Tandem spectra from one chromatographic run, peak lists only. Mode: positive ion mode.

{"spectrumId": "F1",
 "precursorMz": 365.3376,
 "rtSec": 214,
 "mz": [116.9671, 282.1515, 195.0317, 195.0411, 109.1001, 195.0555, 323.2152, 67.0529],
 "abundance": [100, 56, 49, 42, 39, 38, 24, 17]}

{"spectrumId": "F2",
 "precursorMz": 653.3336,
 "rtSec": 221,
 "mz": [597.2189, 541.1584, 409.0667, 329.0994, 352.9983, 369.1820, 273.0322, 385.1629, 99.0263, 197.0004, 651.2296, 447.1650, 485.0866, 651.1876, 593.0819, 147.1197],
 "abundance": [100, 45, 11, 9, 5, 5, 3, 3, 3, 3, 3, 2, 2, 2, 2, 2]}

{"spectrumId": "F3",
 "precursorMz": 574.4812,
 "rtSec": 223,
 "mz": [557.4545, 574.4788, 195.0340, 557.4900, 279.2364, 533.3552, 537.1049, 473.3676, 451.3544, 277.2072, 539.4514, 195.0520, 291.2203, 520.6275, 116.9678],
 "abundance": [100, 80, 32, 21, 20, 20, 16, 15, 15, 15, 8, 7, 6, 4, 3]}

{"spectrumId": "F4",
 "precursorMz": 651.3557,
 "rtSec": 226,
 "mz": [651.3575, 595.2876, 195.0331, 165.0406],
 "abundance": [100, 35, 12, 7]}

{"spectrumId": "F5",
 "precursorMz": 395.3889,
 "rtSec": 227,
 "mz": [201.0437, 232.9824, 395.3874, 140.9888, 165.1656, 98.9441, 148.8902, 150.0206, 293.0062, 233.9863, 109.0988, 95.0912, 195.0349, 359.3586, 121.1010, 114.9380, 335.0671, 312.0144, 227.2031, 219.0705, 196.0518, 195.0458, 191.1847, 182.0603, 377.3403, 335.0510, 71.0896, 219.0486],
 "abundance": [100, 26, 18, 13, 9, 8, 6, 6, 6, 5, 5, 5, 4, 4, 4, 4, 4, 4, 3, 3, 3, 3, 3, 3, 3, 2, 2, 2]}

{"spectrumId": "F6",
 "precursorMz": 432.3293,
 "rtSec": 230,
 "mz": [238.0878, 195.0387, 196.0424, 237.0837, 116.9686, 159.0673, 152.9930],
 "abundance": [100, 66, 50, 46, 38, 12, 9]}

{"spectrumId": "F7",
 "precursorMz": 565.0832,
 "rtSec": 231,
 "mz": [371.0538, 195.0351, 329.0067, 565.0832, 310.9967, 116.9686, 353.0461, 268.9471, 295.0054, 159.0150, 184.8528, 237.0831],
 "abundance": [100, 27, 17, 9, 7, 5, 4, 4, 2, 1, 1, 1]}

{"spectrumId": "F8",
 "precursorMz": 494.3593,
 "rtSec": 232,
 "mz": [494.3647, 322.3517, 348.9692, 476.3494, 453.1918, 340.3587, 195.0339, 163.1020, 116.9653, 347.3054],
 "abundance": [100, 42, 15, 14, 7, 6, 5, 2, 2, 2]}

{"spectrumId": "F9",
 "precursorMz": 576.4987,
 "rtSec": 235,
 "mz": [559.4705, 576.4937, 279.2323, 541.4565, 523.4426, 558.4547, 532.4420, 291.2438, 375.3287, 223.1681, 209.1506, 195.1366, 243.2090, 559.3269, 137.1356, 81.0723, 95.0864, 173.1304, 305.2455, 151.1457, 261.2241, 558.5056, 109.1051, 123.1235, 425.3779, 293.2454, 473.3588, 207.2071],
 "abundance": [100, 63, 56, 21, 11, 7, 5, 5, 4, 3, 3, 3, 3, 3, 3, 3, 3, 2, 2, 2, 2, 2, 2, 2, 2, 2, 2, 1]}

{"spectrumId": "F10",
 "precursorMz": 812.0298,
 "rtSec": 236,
 "mz": [618.0029, 812.0356, 441.9876, 575.9548, 515.8931, 531.8929, 515.9236, 355.8771, 533.9138, 447.8073, 751.8223, 618.1655],
 "abundance": [100, 27, 12, 5, 3, 3, 2, 2, 2, 1, 1, 1]}

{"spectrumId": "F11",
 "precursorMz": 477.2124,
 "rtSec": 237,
 "mz": [435.1733, 477.2127, 229.0022, 183.0433, 195.0343, 372.9720, 417.1560, 379.1061, 147.0232, 117.0132, 256.9709, 165.0337, 116.9704],
 "abundance": [100, 40, 35, 24, 18, 15, 11, 11, 8, 7, 5, 4, 4]}

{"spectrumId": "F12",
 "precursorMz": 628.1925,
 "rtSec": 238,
 "mz": [371.1027, 355.0699, 628.1904, 445.1215, 266.9946, 281.0505, 223.0610, 611.1617, 341.0146, 341.0340, 207.0293, 445.1511, 429.0855, 241.0693, 611.1981, 339.0414, 297.0826, 73.0497, 223.0762, 593.1485, 389.1180],
 "abundance": [100, 78, 66, 42, 23, 19, 14, 12, 10, 8, 6, 6, 6, 4, 3, 3, 3, 3, 3, 2, 2]}

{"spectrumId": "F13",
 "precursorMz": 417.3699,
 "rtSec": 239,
 "mz": [223.1006, 195.0388, 217.0188, 296.9954, 187.1506, 156.0889],
 "abundance": [100, 75, 66, 23, 18, 17]}

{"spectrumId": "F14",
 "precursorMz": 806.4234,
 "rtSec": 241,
 "mz": [806.4303, 748.3727, 59.0645, 748.3996, 746.3442, 59.0809, 195.0398],
 "abundance": [100, 5, 4, 2, 2, 2, 2]}

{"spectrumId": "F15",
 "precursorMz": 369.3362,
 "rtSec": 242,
 "mz": [369.3388, 309.1605, 85.0668, 206.9305, 127.0899, 59.0655, 232.9765, 195.0458, 195.0310, 157.0023, 116.9666, 153.1301, 132.9598, 71.0831],
 "abundance": [100, 34, 25, 14, 14, 11, 11, 10, 7, 6, 5, 3, 3, 2]}

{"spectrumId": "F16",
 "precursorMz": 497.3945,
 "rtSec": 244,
 "mz": [497.3991, 184.0720, 59.0658],
 "abundance": [100, 46, 9]}

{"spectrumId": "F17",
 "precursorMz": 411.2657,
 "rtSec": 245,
 "mz": [217.0172, 411.2633, 175.0198, 355.2054, 231.0768, 195.0384, 175.0105, 232.9819, 355.2243],
 "abundance": [100, 18, 7, 5, 3, 3, 2, 2, 1]}

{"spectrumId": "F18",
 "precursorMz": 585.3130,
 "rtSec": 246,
 "mz": [195.0372, 116.9679, 524.9692],
 "abundance": [100, 11, 4]}

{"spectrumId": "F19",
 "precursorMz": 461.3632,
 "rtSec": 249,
 "mz": [461.3595, 195.0386, 116.9673, 153.0552, 443.0042, 401.3471, 419.3494, 401.1917, 443.3442, 401.0123, 95.0886],
 "abundance": [100, 17, 8, 6, 6, 6, 5, 3, 2, 1, 1]}

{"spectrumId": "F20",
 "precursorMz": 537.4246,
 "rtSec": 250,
 "mz": [537.4258, 195.0390, 59.0628, 501.4731, 520.1742],
 "abundance": [100, 22, 17, 16, 8]}

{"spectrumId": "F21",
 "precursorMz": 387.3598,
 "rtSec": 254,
 "mz": [195.0366, 193.0188, 116.9678, 369.0305, 327.0949, 369.1974, 327.0768, 206.9316, 95.0948, 134.9779, 259.2359, 369.0479, 193.0603, 114.9517],
 "abundance": [100, 56, 51, 30, 21, 20, 19, 11, 10, 9, 8, 7, 7, 3]}

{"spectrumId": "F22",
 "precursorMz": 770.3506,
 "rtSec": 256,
 "mz": [770.3556, 770.2287, 770.4226, 770.4362, 770.5537, 770.4095, 770.1993, 770.5126, 770.2972],
 "abundance": [100, 14, 12, 12, 12, 8, 7, 2, 2]}

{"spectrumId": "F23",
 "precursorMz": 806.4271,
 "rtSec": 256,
 "mz": [806.4210, 612.2006, 611.1904, 184.0730],
 "abundance": [100, 70, 12, 4]}

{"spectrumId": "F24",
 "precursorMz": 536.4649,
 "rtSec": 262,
 "mz": [536.4713, 281.0522, 415.0494, 195.0351, 85.0441, 503.0935, 236.2392, 85.0259],
 "abundance": [100, 19, 7, 2, 2, 2, 1, 1]}

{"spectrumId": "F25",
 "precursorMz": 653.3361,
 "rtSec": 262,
 "mz": [653.3327, 597.2691, 283.1154, 281.1293, 229.1001, 459.2364, 83.0545, 313.1244],
 "abundance": [100, 11, 6, 6, 3, 3, 2, 1]}

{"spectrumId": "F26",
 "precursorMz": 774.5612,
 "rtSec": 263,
 "mz": [774.5587, 756.5510, 184.0726, 772.0931, 185.0752, 715.4548, 714.3923, 195.0350, 86.0989, 125.0129, 186.0784],
 "abundance": [100, 43, 25, 2, 1, 1, 1, 1, 1, 1, 1]}

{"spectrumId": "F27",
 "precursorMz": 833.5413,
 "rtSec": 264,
 "mz": [833.5372, 648.3318, 639.4165, 704.3844, 815.3193, 362.1638, 773.4344, 760.4571, 163.1136, 750.4252, 184.0673, 727.3391, 219.1745],
 "abundance": [100, 14, 11, 7, 5, 5, 5, 5, 3, 2, 2, 2, 2]}

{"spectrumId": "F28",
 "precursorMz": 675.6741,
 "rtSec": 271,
 "mz": [338.3411, 184.0729, 675.6749, 185.0765, 321.3158, 186.0773, 303.3018, 337.2769, 268.2613, 657.5131, 124.9986, 135.1163, 282.2775],
 "abundance": [100, 38, 30, 14, 11, 7, 5, 2, 1, 1, 1, 1, 1]}

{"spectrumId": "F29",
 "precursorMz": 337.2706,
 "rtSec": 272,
 "mz": [277.0317, 337.2680, 174.9194, 59.0663, 279.0905, 254.1501, 98.9770, 116.9706, 216.9475, 216.9641, 210.1616, 195.0353, 303.3083, 130.8958, 127.0877],
 "abundance": [100, 89, 31, 25, 23, 22, 19, 17, 14, 14, 14, 13, 8, 5, 5]}

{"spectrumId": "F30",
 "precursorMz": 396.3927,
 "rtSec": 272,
 "mz": [149.0244, 379.2072, 59.0650, 295.1937, 201.0440, 267.0838, 232.9856, 113.1365, 59.0745, 71.0873, 261.1521, 249.0743, 202.0453, 57.0733, 101.0635, 71.0956, 277.0253],
 "abundance": [100, 39, 28, 10, 8, 7, 7, 6, 6, 5, 5, 5, 4, 3, 3, 3, 2]}

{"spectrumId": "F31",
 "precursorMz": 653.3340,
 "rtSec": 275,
 "mz": [653.3392, 165.0339, 229.0012, 147.1365, 447.1758, 147.0233, 597.2250, 353.1954, 147.1177],
 "abundance": [100, 7, 7, 6, 6, 4, 2, 2, 1]}

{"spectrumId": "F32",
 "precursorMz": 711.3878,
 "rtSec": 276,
 "mz": [655.1365, 711.3842, 614.1253, 654.1456, 651.1508, 642.1437, 607.0693, 642.1229, 709.3500, 641.1129, 59.0695, 475.2536, 195.0314, 58.8893],
 "abundance": [100, 97, 33, 24, 14, 14, 13, 13, 10, 9, 9, 8, 5, 1]}

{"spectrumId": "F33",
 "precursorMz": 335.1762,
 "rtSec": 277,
 "mz": [335.1793, 256.9675, 271.2014, 243.1723, 214.9534, 279.1075, 193.0498, 154.9318],
 "abundance": [100, 24, 22, 18, 14, 13, 3, 2]}

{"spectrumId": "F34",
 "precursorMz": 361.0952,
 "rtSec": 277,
 "mz": [361.0964, 215.1416, 279.1176, 305.0307, 242.9875, 223.0541, 195.0387, 147.0223, 240.9852, 83.0521, 116.9661, 117.0165, 159.0187, 131.0598],
 "abundance": [100, 33, 17, 14, 13, 12, 11, 10, 9, 7, 7, 7, 5, 5]}

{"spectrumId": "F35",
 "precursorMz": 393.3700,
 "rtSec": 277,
 "mz": [149.0235, 167.0378, 195.0413, 109.1012, 217.0161, 115.0784, 151.0311, 116.9663, 71.0886, 195.1053, 376.2566, 57.0790],
 "abundance": [100, 49, 27, 19, 13, 12, 11, 9, 9, 9, 8, 3]}

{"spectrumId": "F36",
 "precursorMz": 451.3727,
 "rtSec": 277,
 "mz": [451.3724, 434.1650, 390.9722, 59.0635, 336.1867, 306.8784],
 "abundance": [100, 27, 17, 8, 5, 5]}

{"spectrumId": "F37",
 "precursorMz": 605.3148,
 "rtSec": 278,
 "mz": [605.3191, 217.0181, 411.0470, 549.1119, 335.1796, 587.0472, 411.0677, 395.0718, 399.1520],
 "abundance": [100, 71, 53, 18, 11, 6, 5, 5, 3]}

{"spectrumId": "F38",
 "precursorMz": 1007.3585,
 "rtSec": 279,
 "mz": [1007.3553, 895.2280, 951.2884, 951.3179, 479.0805, 479.0998, 463.0445],
 "abundance": [100, 35, 15, 10, 5, 3, 1]}

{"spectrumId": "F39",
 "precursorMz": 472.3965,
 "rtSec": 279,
 "mz": [271.2506, 272.2534, 101.0651, 417.1603],
 "abundance": [100, 88, 61, 31]}

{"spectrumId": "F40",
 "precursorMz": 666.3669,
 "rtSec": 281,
 "mz": [666.3665, 621.3088, 509.1852, 565.2465, 453.1212, 433.1527, 279.1125, 335.1768, 223.0493, 664.2515, 184.0712, 271.2058],
 "abundance": [100, 100, 15, 10, 4, 3, 2, 2, 2, 2, 1, 1]}

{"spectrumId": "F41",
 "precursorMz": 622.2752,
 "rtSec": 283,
 "mz": [510.1887, 566.2502, 509.1846, 454.1259, 223.0520, 453.1216, 279.1145, 565.2468, 336.1805, 280.1182, 335.1772, 224.0552, 272.2091, 434.1562, 271.2052, 433.1530, 398.0624, 397.0598, 215.1424, 620.3414, 216.1466, 241.0625, 244.9972, 297.1242, 205.0408, 321.0291, 159.0806, 377.0905],
 "abundance": [100, 70, 39, 28, 21, 19, 16, 16, 15, 14, 12, 11, 11, 10, 10, 8, 5, 5, 5, 5, 4, 2, 2, 2, 2, 2, 2, 2]}

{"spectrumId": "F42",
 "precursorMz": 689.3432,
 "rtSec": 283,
 "mz": [689.3484, 511.1897, 510.1857, 455.1290, 69.0466, 454.1450, 454.1246, 629.3292, 223.0529, 453.1149, 280.1132, 453.1465, 509.2043, 273.2118, 623.3248, 337.1897, 225.0636, 455.1573, 279.1152, 336.1847, 567.2497, 241.1944, 224.0593, 397.0497, 160.0833, 621.3211, 565.2534, 281.1137],
 "abundance": [100, 26, 19, 11, 11, 9, 9, 9, 9, 6, 5, 5, 4, 4, 4, 4, 4, 3, 3, 3, 3, 2, 2, 2, 2, 1, 1, 1]}

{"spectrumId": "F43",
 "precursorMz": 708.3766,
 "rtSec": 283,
 "mz": [708.3812, 621.3126, 88.0787, 184.0759, 509.1831, 621.3574, 565.2417, 279.1176, 271.2019, 361.0739],
 "abundance": [100, 22, 10, 3, 2, 2, 2, 1, 1, 1]}

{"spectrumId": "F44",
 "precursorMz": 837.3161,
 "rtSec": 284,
 "mz": [643.2920, 837.3201, 217.0180, 621.3173, 777.2379, 621.3388],
 "abundance": [100, 82, 26, 4, 4, 2]}

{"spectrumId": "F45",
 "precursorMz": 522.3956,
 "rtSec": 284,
 "mz": [522.3943, 350.3789, 368.3934, 368.3776, 504.4015, 325.1187, 84.0815],
 "abundance": [100, 17, 8, 7, 6, 5, 1]}

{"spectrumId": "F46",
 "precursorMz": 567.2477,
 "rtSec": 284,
 "mz": [567.2521, 511.1932, 454.1310, 223.0511, 336.1757, 399.0623, 216.1445, 337.1752, 335.1733, 484.3187, 175.0169, 280.1166, 273.2213, 510.1879, 280.1302, 279.1314, 455.1317, 207.0502, 272.2119, 225.0719, 453.1207, 373.0619, 159.0851, 281.1264, 279.1102, 57.0734, 225.0582, 224.0541],
 "abundance": [100, 51, 18, 14, 10, 10, 8, 6, 5, 5, 4, 4, 4, 4, 4, 4, 3, 3, 3, 2, 2, 2, 2, 2, 2, 2, 2, 2]}

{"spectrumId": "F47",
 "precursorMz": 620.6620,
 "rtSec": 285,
 "mz": [509.1837, 565.2471, 453.1228, 279.1132, 335.1784, 415.1538, 215.1430, 271.2060, 223.0488, 271.2140, 605.2787, 397.0668, 433.1527, 499.2870, 243.1755, 241.1919, 147.1160, 226.9817, 321.0290, 277.0390, 184.0739, 159.0785, 453.1510, 605.3047],
 "abundance": [100, 80, 27, 21, 16, 15, 12, 10, 8, 7, 6, 5, 5, 4, 3, 3, 3, 3, 2, 2, 2, 2, 1, 1]}

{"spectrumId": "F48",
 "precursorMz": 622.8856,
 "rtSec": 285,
 "mz": [510.1876, 566.2505, 509.1877, 454.1248, 223.0512, 453.1236, 279.1139, 336.1803, 224.0544, 565.2504, 272.2106, 280.1197, 335.1749, 434.1583, 433.1517, 271.2056, 398.0584, 216.1465, 215.1445, 620.3381, 377.0885, 241.0619, 378.0956, 397.0582, 159.0802, 567.2518, 205.0408, 175.0147],
 "abundance": [100, 77, 30, 29, 22, 18, 16, 13, 13, 12, 11, 11, 10, 10, 9, 8, 5, 4, 4, 4, 4, 4, 4, 4, 4, 4, 3, 3]}

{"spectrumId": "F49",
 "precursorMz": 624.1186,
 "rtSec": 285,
 "mz": [511.1949, 567.2513, 510.1860, 454.1280, 512.1926, 337.1844, 568.2588, 336.1804, 281.1217, 455.1226, 224.0553, 512.2120, 279.1089, 225.0571, 568.2386, 567.2803, 455.1422, 434.1643, 223.0592, 621.4008, 273.2205, 272.2141, 566.2480, 453.1027, 335.1850, 147.1208, 280.1457, 215.1433],
 "abundance": [100, 79, 55, 28, 26, 19, 19, 16, 15, 14, 13, 11, 9, 7, 7, 7, 6, 6, 6, 5, 5, 5, 5, 4, 4, 4, 3, 3]}

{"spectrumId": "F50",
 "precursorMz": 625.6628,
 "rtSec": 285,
 "mz": [565.2465, 509.1810, 513.1959, 569.2566, 512.1898, 223.0533, 281.1216, 453.1179, 279.1119, 568.2585, 397.0569, 282.1266, 335.1751, 455.1398, 225.0591, 511.1868, 241.0665, 565.2903, 273.2100, 337.1769, 400.0692, 297.1191, 623.3099, 623.3483, 457.1275, 338.2315, 215.1416, 456.1258],
 "abundance": [100, 37, 30, 29, 19, 10, 10, 8, 8, 7, 6, 5, 5, 5, 5, 4, 4, 4, 4, 4, 4, 4, 4, 4, 4, 3, 3, 3]}

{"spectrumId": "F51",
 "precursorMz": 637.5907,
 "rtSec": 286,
 "mz": [621.3096, 509.1838, 581.2439, 565.2433, 335.1778, 223.0565, 525.1760, 469.1198, 622.2749, 337.0247, 525.1912, 279.1137, 565.1979, 453.1147],
 "abundance": [100, 37, 32, 22, 5, 4, 4, 3, 3, 3, 3, 2, 2, 2]}

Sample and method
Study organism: Homo sapiens/Rattus norvegicus
This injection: method: QTOF positive mode
Title: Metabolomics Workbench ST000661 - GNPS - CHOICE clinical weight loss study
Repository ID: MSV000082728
